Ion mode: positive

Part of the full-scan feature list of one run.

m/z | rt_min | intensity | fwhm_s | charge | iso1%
1013.803 | 17.64 | 3.4e1 | 6 | - | -
469.919 | 17.65 | 4.8e1 | 7 | - | -
945.838 | 17.65 | 3.9e1 | 4 | - | -
839.813 | 17.65 | 3.1e1 | 7 | - | -
1210.713 | 17.65 | 2.5e1 | 6 | - | -
703.845 | 17.65 | 2.5e1 | 3 | - | -
482.452 | 17.65 | 2.5e1 | 5 | - | -
1059.781 | 17.65 | 2.2e1 | 5 | - | -
635.863 | 17.65 | 2.1e1 | 8 | - | -
997.442 | 17.65 | 2.1e1 | 3 | - | -
445.345 | 17.65 | 1.7e1 | 3 | - | -
1110.771 | 17.66 | 6.2e1 | 7 | - | -
706.690 | 17.66 | 4.3e1 | 6 | - | -
401.929 | 17.66 | 3.7e1 | 8 | - | -
1081.803 | 17.66 | 2.6e1 | 4 | - | -
738.655 | 17.66 | 2.3e1 | 6 | - | -
1008.744 | 17.66 | 2.1e1 | 3 | - | -
930.455 | 17.66 | 1.9e1 | 5 | - | -
1217.770 | 17.66 | 1.5e1 | 4 | - | -
619.587 | 17.66 | 6.2e1 | 6 | - | -
1178.769 | 17.66 | 5.4e1 | 9 | - | -
929.473 | 17.66 | 3.8e1 | 2 | - | -
1314.740 | 17.66 | 3.2e1 | 7 | - | -
1382.721 | 17.66 | 3.0e1 | 5 | - | -
686.441 | 17.66 | 2.8e1 | 4 | - | -
494.458 | 17.66 | 2.7e1 | 7 | - | -
1042.788 | 17.67 | 6.2e1 | 4 | - | -
548.503 | 17.67 | 6.2e1 | 3 | - | -
680.693 | 17.67 | 4.8e1 | 6 | - | -
938.769 | 17.67 | 3.6e1 | 7 | - | -
733.718 | 17.67 | 2.7e1 | 4 | - | -
129.986 | 17.67 | 2.6e1 | 3 | - | -
707.717 | 17.67 | 2.2e1 | 5 | - | -
695.483 | 17.67 | 2.1e1 | 4 | - | -
466.425 | 17.67 | 2.1e1 | 3 | - | -
940.786 | 17.67 | 1.8e1 | 7 | - | -
642.590 | 17.68 | 6.2e1 | 6 | - | -
647.619 | 17.68 | 6.2e1 | 3 | - | -
601.526 | 17.68 | 4.7e1 | 10 | - | -
741.859 | 17.68 | 3.5e1 | 6 | - | -
504.441 | 17.68 | 3.1e1 | 5 | - | -
492.441 | 17.68 | 2.7e1 | 4 | - | -
480.455 | 17.68 | 2.2e1 | 7 | - | -
719.840 | 17.68 | 1.7e1 | 4 | - | -
686.643 | 17.69 | 6.2e1 | 11 | - | -
628.576 | 17.69 | 5.5e1 | 3 | - | -
527.521 | 17.69 | 3.5e1 | 4 | - | -
530.842 | 17.69 | 2.7e1 | 6 | - | -
1450.689 | 17.69 | 2.3e1 | 5 | - | -
443.330 | 17.69 | 2.0e1 | 4 | - | -
955.731 | 17.69 | 1.5e1 | 5 | - | -
704.681 | 17.70 | 6.6e1 | 9 | - | -
663.655 | 17.70 | 5.2e1 | 10 | - | -
561.509 | 17.70 | 4.3e1 | 11 | - | -
734.771 | 17.71 | 5.4e1 | 7 | - | -
668.598 | 17.71 | 4.2e1 | 3 | - | -
712.659 | 17.71 | 3.6e1 | 4 | - | -
787.830 | 17.71 | 3.3e1 | 5 | - | -
688.652 | 17.72 | 5.8e1 | 5 | - | -
601.536 | 17.72 | 5.5e1 | 7 | - | -
628.562 | 17.72 | 5.3e1 | 7 | - | -
498.499 | 17.72 | 4.3e1 | 7 | - | -
447.899 | 17.72 | 3.3e1 | 7 | - | -
530.471 | 17.72 | 2.6e1 | 4 | - | -
500.511 | 17.72 | 1.9e1 | 5 | - | -
971.721 | 17.72 | 1.3e1 | 5 | - | -
553.547 | 17.72 | 5.9e1 | 8 | - | -
677.665 | 17.72 | 4.7e1 | 10 | - | -
903.725 | 17.72 | 4.3e1 | 14 | - | -
945.792 | 17.72 | 2.3e1 | 4 | - | -
480.433 | 17.72 | 2.3e1 | 4 | - | -
482.464 | 17.72 | 2.1e1 | 5 | - | -
510.488 | 17.73 | 5.3e1 | 7 | - | -
537.503 | 17.73 | 4.9e1 | 11 | - | -
643.580 | 17.73 | 4.9e1 | 6 | - | -
572.507 | 17.73 | 4.6e1 | 3 | - | -
406.328 | 17.73 | 4.3e1 | 9 | - | -
718.696 | 17.73 | 4.1e1 | 4 | - | -
707.723 | 17.73 | 3.3e1 | 4 | - | -
746.722 | 17.73 | 2.8e1 | 6 | - | -
401.931 | 17.73 | 2.7e1 | 3 | - | -
517.441 | 17.73 | 2.6e1 | 5 | - | -
484.483 | 17.73 | 2.3e1 | 4 | - | -
583.869 | 17.73 | 1.8e1 | 2 | - | -
497.491 | 17.73 | 1.8e1 | 5 | - | -
1081.780 | 17.73 | 1.4e1 | 4 | - | -
479.436 | 17.73 | 1.3e1 | 4 | - | -
591.557 | 17.74 | 6.5e1 | 6 | - | -
633.599 | 17.74 | 6.3e1 | 24 | - | -
686.655 | 17.74 | 6.0e1 | 4 | - | -
522.488 | 17.74 | 5.1e1 | 8 | - | -
714.662 | 17.74 | 4.6e1 | 8 | - | -
508.471 | 17.74 | 4.5e1 | 8 | - | -
496.474 | 17.74 | 4.1e1 | 6 | - | -
587.510 | 17.74 | 4.0e1 | 5 | - | -
506.466 | 17.74 | 3.7e1 | 9 | - | -
1006.740 | 17.74 | 1.8e1 | 3 | - | -
464.422 | 17.74 | 1.5e1 | 5 | - | -
637.636 | 17.75 | 6.3e1 | 11 | - | -
684.634 | 17.75 | 5.5e1 | 16 | - | -
547.489 | 17.75 | 4.7e1 | 4 | - | -
742.701 | 17.75 | 3.1e1 | 3 | - | -
571.473 | 17.75 | 2.7e1 | 6 | - | -
495.459 | 17.75 | 2.1e1 | 3 | - | -
686.414 | 17.75 | 2.1e1 | 5 | - | -
700.657 | 17.76 | 6.3e1 | 8 | - | -
631.585 | 17.76 | 6.2e1 | 8 | - | -
647.608 | 17.76 | 6.0e1 | 9 | - | -
597.597 | 17.76 | 5.3e1 | 9 | - | -
512.507 | 17.76 | 5.1e1 | 6 | - | -
629.565 | 17.76 | 5.0e1 | 3 | - | -
546.500 | 17.76 | 4.7e1 | 5 | - | -
545.473 | 17.76 | 3.6e1 | 10 | - | -
744.722 | 17.76 | 2.8e1 | 5 | - | -
518.461 | 17.76 | 2.6e1 | 4 | - | -
504.439 | 17.76 | 2.6e1 | 3 | - | -
522.497 | 17.77 | 6.5e1 | 3 | - | -
534.492 | 17.77 | 6.3e1 | 10 | - | -
586.521 | 17.77 | 6.1e1 | 16 | - | -
659.614 | 17.77 | 5.3e1 | 9 | - | -
675.635 | 17.77 | 5.3e1 | 19 | - | -
611.618 | 17.77 | 5.1e1 | 4 | - | -
657.599 | 17.77 | 4.1e1 | 4 | - | -
421.322 | 17.77 | 3.6e1 | 4 | - | -
787.807 | 17.77 | 2.9e1 | 5 | - | -
722.751 | 17.77 | 2.8e1 | 6 | - | -
713.634 | 17.77 | 2.5e1 | 3 | - | -
656.604 | 17.77 | 6.1e1 | 17 | - | -
716.696 | 17.77 | 4.9e1 | 4 | - | -
587.525 | 17.77 | 4.5e1 | 6 | - | -
467.421 | 17.78 | 1.2e1 | 2 | - | -
642.591 | 17.79 | 5.1e1 | 5 | - | -
537.511 | 17.79 | 4.8e1 | 4 | - | -
549.512 | 17.79 | 4.5e1 | 7 | - | -
338.342 | 17.79 | 2.1e1 | 4 | - | -
105.955 | 17.80 | 4.4e1 | 8 | - | -
103.506 | 17.82 | 6.0e1 | 2 | - | -
109.961 | 17.82 | 5.3e1 | 3 | - | -
272.888 | 17.82 | 4.7e1 | 4 | - | -
284.905 | 17.83 | 5.4e1 | 3 | - | -
262.858 | 17.83 | 5.5e1 | 4 | - | -
178.992 | 17.83 | 3.9e1 | 4 | - | -
520.707 | 17.83 | 3.6e1 | 4 | - | -
124.955 | 17.83 | 3.2e1 | 5 | - | -
274.859 | 17.84 | 6.3e1 | 4 | - | -
165.984 | 17.84 | 6.0e1 | 4 | - | -
420.785 | 17.84 | 5.1e1 | 5 | - | -
246.865 | 17.84 | 4.2e1 | 3 | - | -
127.967 | 17.84 | 2.7e1 | 9 | - | -
430.727 | 17.84 | 2.1e1 | 3 | - | -
163.990 | 17.86 | 2.7e1 | 9 | - | -
111.515 | 17.86 | 2.4e1 | 4 | - | -
434.706 | 17.86 | 2.4e1 | 5 | - | -
285.857 | 17.88 | 1.6e1 | 4 | - | -
170.973 | 17.88 | 2.0e1 | 4 | - | -
133.926 | 17.89 | 4.3e1 | 5 | - | -
129.956 | 17.89 | 2.8e1 | 3 | - | -
273.886 | 17.90 | 3.1e1 | 5 | - | -
175.949 | 17.90 | 3.0e1 | 4 | - | -
320.869 | 17.91 | 3.9e1 | 3 | - | -
287.886 | 17.92 | 5.4e1 | 4 | - | -
363.789 | 17.92 | 3.6e1 | 7 | - | -
110.518 | 17.92 | 3.3e1 | 12 | - | -
109.020 | 17.92 | 3.1e1 | 3 | - | -
153.945 | 17.92 | 2.2e1 | 11 | - | -
200.979 | 17.92 | 2.0e1 | 4 | - | -
180.986 | 17.92 | 1.4e1 | 4 | - | -
698.565 | 17.92 | 8.1e0 | 6 | - | -
259.876 | 17.93 | 4.6e1 | 5 | - | -
117.930 | 17.94 | 3.1e1 | 3 | - | -
126.957 | 17.94 | 2.6e1 | 8 | - | -
111.518 | 17.94 | 1.3e1 | 6 | - | -
146.977 | 17.94 | 3.4e1 | 7 | - | -
152.992 | 17.94 | 1.8e1 | 10 | - | -
342.812 | 17.94 | 1.1e1 | 5 | - | -
577.655 | 17.94 | 1.0e1 | 3 | - | -
127.454 | 17.95 | 2.0e1 | 5 | - | -
338.840 | 17.96 | 6.3e1 | 21 | - | -
137.984 | 17.96 | 2.7e1 | 4 | - | -
223.910 | 17.96 | 2.3e1 | 6 | - | -
241.391 | 17.96 | 2.0e1 | 3 | - | -
125.466 | 17.96 | 1.8e1 | 5 | - | -
136.460 | 17.96 | 1.7e1 | 7 | - | -
210.921 | 17.97 | 5.2e1 | 5 | - | -
134.473 | 17.97 | 1.7e1 | 6 | - | -
538.716 | 17.97 | 1.4e1 | 4 | - | -
310.846 | 17.98 | 5.2e1 | 6 | - | -
133.968 | 17.98 | 2.7e1 | 5 | - | -
405.793 | 17.98 | 1.4e1 | 6 | - | -
848.457 | 17.98 | 1.2e1 | 5 | - | -
426.740 | 17.98 | 1.2e1 | 7 | - | -
206.931 | 17.98 | 1.0e1 | 5 | - | -
203.393 | 17.98 | 1.0e1 | 4 | - | -
386.826 | 17.99 | 4.5e1 | 5 | - | -
125.470 | 17.99 | 2.6e1 | 12 | - | -
131.970 | 17.99 | 2.4e1 | 13 | - | -
414.742 | 17.99 | 5.7e1 | 6 | - | -
131.965 | 17.99 | 2.3e1 | 6 | - | -
652.642 | 18.00 | 2.0e1 | 3 | - | -
206.422 | 18.00 | 1.4e1 | 6 | - | -
